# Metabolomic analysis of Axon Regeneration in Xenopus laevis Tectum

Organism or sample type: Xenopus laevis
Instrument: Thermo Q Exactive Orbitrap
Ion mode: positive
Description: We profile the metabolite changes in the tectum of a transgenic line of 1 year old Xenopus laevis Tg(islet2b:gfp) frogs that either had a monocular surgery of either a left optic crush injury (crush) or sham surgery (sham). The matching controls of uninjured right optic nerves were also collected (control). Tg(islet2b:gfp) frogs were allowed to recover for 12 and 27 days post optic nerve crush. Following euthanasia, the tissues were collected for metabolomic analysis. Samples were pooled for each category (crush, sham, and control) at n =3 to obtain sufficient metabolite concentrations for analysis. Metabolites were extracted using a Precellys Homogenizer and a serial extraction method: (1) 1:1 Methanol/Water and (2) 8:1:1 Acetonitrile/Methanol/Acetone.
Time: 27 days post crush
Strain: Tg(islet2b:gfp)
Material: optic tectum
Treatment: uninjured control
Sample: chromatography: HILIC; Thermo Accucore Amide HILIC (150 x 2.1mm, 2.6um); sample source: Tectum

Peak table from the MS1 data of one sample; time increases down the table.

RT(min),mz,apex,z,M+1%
3.87,255.1557,1.3e5,-,-
3.87,348.3248,1.2e5,-,-
3.89,79.9901,1.3e6,-,-
3.89,115.1229,3.9e5,-,-
3.89,553.3115,1.7e5,-,-
3.89,581.3639,1.6e5,-,-
3.89,597.3376,1.6e5,-,-
3.89,326.3769,1.6e5,-,-
3.89,537.3377,1.5e5,-,-
3.89,366.2907,1.2e5,-,-
3.95,113.1072,1.3e6,-,-
3.95,118.1225,1.1e6,-,-
3.95,86.0967,4.0e5,-,-
4.01,113.1072,1.0e6,-,-
4.04,86.0968,8.4e5,-,-
4.08,79.9901,1.5e6,-,-
4.08,167.1538,1.3e6,1,12
4.08,142.1586,1.1e6,1,8
4.08,139.1226,1.1e6,1,8
4.08,95.0606,9.1e5,-,-
4.08,146.1171,8.7e5,-,-
4.08,360.3611,7.8e5,1,25
4.08,153.1382,7.7e5,1,8
4.08,318.2910,7.3e5,1,19
4.08,129.1020,5.8e5,1,7
4.08,285.2890,5.3e5,-,-
4.08,576.4085,4.9e5,-,-
4.08,130.1587,4.8e5,-,-
4.08,279.0924,4.6e5,1,24
4.08,273.1662,4.6e5,1,16
4.08,263.0880,4.5e5,1,18
4.08,620.4346,4.5e5,-,-
4.08,217.1040,4.5e5,-,-
4.08,81.0451,4.4e5,-,-
4.08,233.2005,4.2e5,1,15
4.08,182.1283,4.2e5,-,-
4.08,155.1174,4.1e5,-,-
4.08,352.1811,4.1e5,1,29
4.08,305.1559,4.0e5,1,13
4.08,344.2266,4.0e5,1,10
